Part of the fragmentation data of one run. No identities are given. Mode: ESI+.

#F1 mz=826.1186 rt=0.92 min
above 30% of base peak: 622.0287 | 5-30%: 188.0712,205.0967,623.0309 | below 5%: 189.0728,206.0982,540.0039,624.0294

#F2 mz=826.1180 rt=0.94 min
above 30% of base peak: 622.0280 | 5-30%: 188.0718,205.0968,623.0300 | below 5%: 189.0755,624.0339

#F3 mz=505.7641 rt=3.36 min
above 30% of base peak: 120.0807,373.2082 | 5-30%: 121.0841,129.1003,130.0832,147.1085,171.1114,199.1086,215.1399,227.1024,243.1335,249.1240,255.0644,258.1435,267.1499,276.1519,277.1169,295.1461,337.1895,374.2088,474.2594 | below 5%: 86.0962,103.0534,129.0647,200.1115,278.1186,355.2068,475.2467

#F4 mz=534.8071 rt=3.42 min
above 30% of base peak: 287.0546 | 5-30%: 70.0662,86.0965,171.1110,175.1203,244.1301,270.1070,272.1223,288.0597,341.1863,369.1814,393.2101,393.7076,516.3138 | below 5%: 116.0701,127.0877,143.1182,155.0823,159.0784,241.0484,269.1248,271.1083,304.1650,517.3109

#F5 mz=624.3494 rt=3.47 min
above 30% of base peak: 622.0287 | 5-30%: 540.0056 | below 5%: 331.9540,393.9714,413.9775,415.9727,455.9867,475.9932,477.9897,541.0088,558.0170

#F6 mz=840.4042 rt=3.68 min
above 30% of base peak: 462.2691,480.2789,481.2825 | 5-30%: 126.0219,337.2534,355.2635,463.2743,482.2775,498.2918,499.2859,516.3013 | below 5%: 356.2637,373.2757,450.2689,517.3112

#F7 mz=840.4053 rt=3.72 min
above 30% of base peak: 462.2682,480.2787,481.2817 | 5-30%: 126.0218,337.2531,355.2630,463.2711,482.2794,498.2879 | below 5%: 128.0197,161.1325,208.0652,319.2426,338.2549,356.2675,373.2740,450.2679,464.2689,483.2794,499.2930,516.2996,517.3077

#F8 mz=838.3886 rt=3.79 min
above 30% of base peak: 496.2741 | 5-30%: 126.0204,335.2351,353.2469,371.2534,460.2549,461.2484,462.2620,478.2635,479.2688,480.2768,497.2739,498.2754,515.2892 | below 5%: 336.2379,514.2919

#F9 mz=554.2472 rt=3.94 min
above 30% of base peak: 554.2469 | 5-30%: 518.2267,536.2371,537.2381 | below 5%: 494.2229,500.2113,501.2187,519.2280,520.2211,538.2388,545.2415,545.7452,552.2357

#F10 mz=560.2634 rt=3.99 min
above 30% of base peak: 560.2628 | 5-30%: 524.2428,558.2421 | below 5%: 506.2255,516.1888,518.2214,522.2193,525.2450,534.1993,536.2285,536.2629,542.2471,554.2433,555.2431,557.2460

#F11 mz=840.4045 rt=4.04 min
above 30% of base peak: 462.2676,463.2708 | 5-30%: 337.2529,338.2554,464.2690,480.2777,481.2805,498.2873 | below 5%: 126.0217,208.0626,213.1622,227.1456,227.1804,319.2422,320.2454,352.1573,465.2657,482.2797,499.2922,500.2879,516.3020,517.3041,554.2443

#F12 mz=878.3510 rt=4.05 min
above 30% of base peak: 878.3522 | 5-30%: 560.2656,629.3246 | below 5%: 279.1335

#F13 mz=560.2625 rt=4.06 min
above 30% of base peak: 558.2455,560.2632 | 5-30%: 158.0919,175.1201

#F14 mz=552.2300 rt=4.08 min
above 30% of base peak: 552.2295 | 5-30%: 534.2208 | below 5%: 516.2057,536.2628,543.2264

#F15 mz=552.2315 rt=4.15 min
above 30% of base peak: 552.2296 | 5-30%: 534.2192 | below 5%: 506.2281,524.2375,535.2245,536.2280,549.3985

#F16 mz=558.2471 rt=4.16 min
above 30% of base peak: 558.2469 | 5-30%: 520.2304,522.2315,538.2480,538.7476,539.2533,556.2375

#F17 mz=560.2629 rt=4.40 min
above 30% of base peak: 560.2607 | 5-30%: 506.2339,524.2406,554.2457,557.2482,558.2407 | below 5%: 522.2119,526.2576,540.2327,555.2550

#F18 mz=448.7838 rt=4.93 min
above 30% of base peak: 429.2327,447.2423 | 5-30%: 95.0858,133.1016,147.1138,159.1176,161.1306,355.2621,373.2756,411.2228,430.2331,437.2720,446.2837,446.7752 | below 5%: 145.1029,173.1324,255.2076,337.2460,392.2495,393.2111,410.2580,412.2208,419.7671

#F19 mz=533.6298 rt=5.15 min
above 30% of base peak: 463.2373 | 5-30%: 445.2268,446.2273,464.2415,465.2442,481.2514 | below 5%: 466.2501,467.2395

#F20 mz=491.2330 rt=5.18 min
above 30% of base peak: 447.2414,465.2543 | 5-30%: 411.2227,417.2365,429.2320,431.2763,448.2391,456.2458,466.2582,483.2628 | below 5%: 355.2653,356.2763,393.2187,412.2250,430.2347,432.2812,435.2465,456.7574

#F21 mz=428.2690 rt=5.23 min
above 30% of base peak: 355.2635,356.2659 | 5-30%: 145.1014,159.1155,213.1646,227.1795,247.1650,259.1701,261.1863,337.2509,411.2170 | below 5%: 119.0835,143.0874,245.1541

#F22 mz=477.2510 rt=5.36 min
above 30% of base peak: 431.2470,449.2580 | 5-30%: 413.2346,432.2489,450.2615,451.2573,467.2708 | below 5%: 395.2273,414.2439

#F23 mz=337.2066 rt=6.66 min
above 30% of base peak: 319.1967,337.2057 | 5-30%: 320.1963,335.1865

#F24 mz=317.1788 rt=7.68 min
above 30% of base peak: 317.1794 | 5-30%: 110.9756,128.9849,279.1190 | below 5%: 261.1217

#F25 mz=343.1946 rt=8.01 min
above 30% of base peak: 343.1946 | 5-30%: 171.0342 | below 5%: 71.9520,128.9836,165.0218

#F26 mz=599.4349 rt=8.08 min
above 30% of base peak: 319.1953,337.2049 | 5-30%: 320.1987,338.2082,355.2167 | below 5%: 339.2079,356.2259,360.2178

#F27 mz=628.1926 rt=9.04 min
above 30% of base peak: 223.0634,299.0618,355.0710 | 5-30%: 167.0552,207.0318,224.0639,225.0463,266.9984,281.0511,285.0116,286.0117,297.0827,300.0594,301.0569,341.0189,356.0746,357.0689,359.0275,360.0296,361.0331,371.0984,372.1046,373.0977,429.0878,430.0923,625.0334 | below 5%: 287.0056,445.1191

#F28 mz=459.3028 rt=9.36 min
above 30% of base peak: 235.0515,291.1149,347.1781 | 5-30%: 147.1173,236.0538,292.1186,348.1817,403.2422,457.3469 | below 5%: 184.8875

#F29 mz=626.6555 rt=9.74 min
above 30% of base peak: 623.0326,624.0352 | 5-30%: 190.9026,478.9904,540.0059,541.0086,542.0082,559.0222,622.0269,625.0355 | below 5%: 331.9546,349.9591,351.9568,394.9710,413.9809,456.9908,457.9871,476.9931,479.9957,560.0186

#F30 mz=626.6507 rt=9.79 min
above 30% of base peak: 623.0323,624.0342 | 5-30%: 190.9017,478.9926,540.0092,541.0075,542.0150,559.0174,622.0328,625.0370 | below 5%: 332.9605,393.9743,394.9736,413.9647,414.9752,415.9736,455.9881,456.9941,476.0015,476.9929,477.9946,479.9938,560.0173

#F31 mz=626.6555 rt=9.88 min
above 30% of base peak: 623.0326,624.0340 | 5-30%: 190.9015,476.9987,478.9943,541.0091,542.0148,559.0171,622.0321,625.0378 | below 5%: 184.8881,191.9010,269.9380,289.9428,291.9369,352.9620,393.9760,394.9666,413.9752,414.9777,415.9732,456.9923,475.9910,477.9860,479.9953,540.0032,560.0195,622.9355

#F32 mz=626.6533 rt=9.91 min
above 30% of base peak: 623.0328,624.0338 | 5-30%: 478.9933,540.0081,541.0079,542.0145,625.0401 | below 5%: 190.9002,246.9198,284.8164,287.9520,331.9510,351.9575,393.9760,394.9701,414.9819,456.9903,476.9943,477.9960,480.0071,559.0253,560.0318,622.0295

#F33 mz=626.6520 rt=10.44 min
above 30% of base peak: 623.0318,624.0342 | 5-30%: 190.9002,476.9956,540.0052,541.0107,542.0099,622.0242,625.0419 | below 5%: 291.9439,331.9545,332.9516,351.9524,353.9612,393.9659,394.9794,395.9662,414.9714,416.9725,456.9928,457.9850,475.9974,477.9884,478.9940,559.0193,560.0229

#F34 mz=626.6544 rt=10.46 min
above 30% of base peak: 623.0323,624.0339 | 5-30%: 190.9014,478.9924,540.0084,541.0088,559.0294,622.0322,625.0364 | below 5%: 289.9409,331.9564,332.9581,393.9689,395.9774,413.9799,414.9827,415.9718,455.9967,456.9813,457.9923,475.9880,476.9930,477.9849,480.0017,542.0116,560.0233

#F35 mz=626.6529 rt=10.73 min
above 30% of base peak: 623.0312,624.0345 | 5-30%: 190.9024,393.9733,478.9890,539.9991,541.0111,542.0154,622.0311,625.0316

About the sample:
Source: Mus musculus
Acquired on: maXis
Study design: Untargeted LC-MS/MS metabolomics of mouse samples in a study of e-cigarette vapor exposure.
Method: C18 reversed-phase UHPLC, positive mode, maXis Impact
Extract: methanol
Title: SEED - - E-cig
